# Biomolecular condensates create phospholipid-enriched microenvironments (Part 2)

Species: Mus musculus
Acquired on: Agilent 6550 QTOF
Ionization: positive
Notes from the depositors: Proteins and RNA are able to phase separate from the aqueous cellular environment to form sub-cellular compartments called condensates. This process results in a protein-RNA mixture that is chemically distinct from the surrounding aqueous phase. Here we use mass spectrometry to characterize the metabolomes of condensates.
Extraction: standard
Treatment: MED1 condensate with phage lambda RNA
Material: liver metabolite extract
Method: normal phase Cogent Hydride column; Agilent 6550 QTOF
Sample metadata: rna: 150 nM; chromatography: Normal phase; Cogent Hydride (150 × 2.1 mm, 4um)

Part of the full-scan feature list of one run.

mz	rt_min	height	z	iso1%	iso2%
179.1	1.58	2.1e4	-	-	-
416.3	1.58	1.9e4	-	-	-
286.3	1.58	1.9e4	-	-	-
427.4	1.58	1.8e4	-	-	-
409.4	1.58	1.8e4	-	-	-
141.1	1.58	1.8e4	-	-	-
425.4	1.58	1.5e4	-	-	-
291.2	1.58	1.5e4	-	-	-
115.1	1.58	1.5e4	-	-	-
185.1	1.58	1.4e4	-	-	-
232.2	1.58	1.4e4	-	-	-
292.2	1.58	1.4e4	-	-	-
259.2	1.58	1.3e4	-	-	-
202.1	1.58	1.3e4	-	-	-
202.1	1.58	1.3e4	-	-	-
218.1	1.58	1.3e4	-	-	-
398.3	1.58	1.2e4	-	-	-
471.3	1.58	1.2e4	-	-	-
113.0	1.58	1.2e4	-	-	-
441.4	1.58	1.1e4	-	-	-
458.4	1.58	1.1e4	-	-	-
347.3	1.58	1.0e4	-	-	-
357.3	1.60	3.7e4	-	-	-
415.3	1.60	3.4e4	-	-	-
342.3	1.60	3.2e4	-	-	-
314.3	1.60	3.2e4	-	-	-
258.2	1.60	3.1e4	-	-	-
450.4	1.60	2.9e4	-	-	-
473.3	1.60	2.9e4	-	-	-
358.3	1.60	2.5e4	-	-	-
381.3	1.60	2.4e4	-	-	-
459.3	1.60	2.1e4	-	-	-
397.3	1.60	2.0e4	-	-	-
316.2	1.60	2.0e4	-	-	-
397.4	1.60	1.9e4	-	-	-
399.3	1.60	1.9e4	-	-	-
363.3	1.60	1.7e4	-	-	-
273.2	1.60	1.4e4	-	-	-
415.4	1.60	1.4e4	-	-	-
286.2	1.62	3.5e4	-	-	-
480.4	1.62	2.5e4	-	-	-
403.3	1.62	1.8e4	-	-	-
490.4	1.62	1.2e4	-	-	-
374.3	1.62	1.2e4	-	-	-
467.4	1.63	2.7e4	-	-	-
419.2	1.63	2.6e4	-	-	-
419.1	1.63	2.4e4	-	-	-
254.2	1.63	1.8e4	-	-	-
453.4	1.63	1.6e4	-	-	-
443.3	1.63	1.3e4	-	-	-
517.3	1.65	2.7e4	-	-	-
388.3	1.65	1.9e4	-	-	-
598.4	1.65	1.5e4	-	-	-
239.2	1.65	1.2e4	-	-	-
418.0	1.65	1.2e4	-	-	-
376.3	1.67	3.4e4	-	-	-
236.0	1.67	3.3e4	-	-	-
268.0	1.67	3.1e4	-	-	-
331.3	1.67	3.0e4	-	-	-
183.1	1.67	2.8e4	-	-	-
596.4	1.67	1.8e4	-	-	-
179.1	1.67	1.6e4	-	-	-
455.3	1.67	1.4e4	-	-	-
217.1	1.67	1.3e4	-	-	-
638.3	1.67	1.2e4	-	-	-
669.3	1.67	1.2e4	-	-	-
264.2	1.67	1.1e4	-	-	-
265.0	1.67	1.1e4	-	-	-
46.1	1.67	1.1e4	-	-	-
151.0	1.68	3.7e4	-	-	-
524.5	1.68	3.6e4	-	-	-
884.5	1.68	2.9e4	1	70	-
200.1	1.68	2.4e4	-	-	-
373.3	1.68	1.4e4	-	-	-
399.3	1.70	2.8e4	-	-	-
433.3	1.70	2.8e4	-	-	-
230.2	1.70	2.6e4	-	-	-
413.3	1.70	2.2e4	-	-	-
454.4	1.70	1.9e4	-	-	-
439.3	1.70	1.7e4	-	-	-
601.5	1.73	2.2e4	-	-	-
943.4	1.75	3.1e4	-	-	-
385.3	1.75	2.2e4	-	-	-
695.4	1.75	2.1e4	-	-	-
700.6	1.78	3.9e4	-	-	-
664.5	1.78	2.8e4	-	-	-
315.2	1.80	2.6e4	-	-	-
686.5	1.80	2.6e4	-	-	-
118.1	1.81	2.3e4	-	-	-
187.1	1.83	2.1e4	-	-	-
251.2	1.83	1.8e4	-	-	-
142.1	1.85	1.9e4	-	-	-
644.5	1.86	2.6e4	-	-	-
722.5	1.86	2.3e4	-	-	-
100.1	1.86	2.3e4	-	-	-
315.2	1.88	3.2e4	-	-	-
145.1	1.91	3.5e4	-	-	-
325.3	1.91	3.4e4	-	-	-
199.1	1.91	2.5e4	-	-	-
371.3	1.93	2.9e4	-	-	-
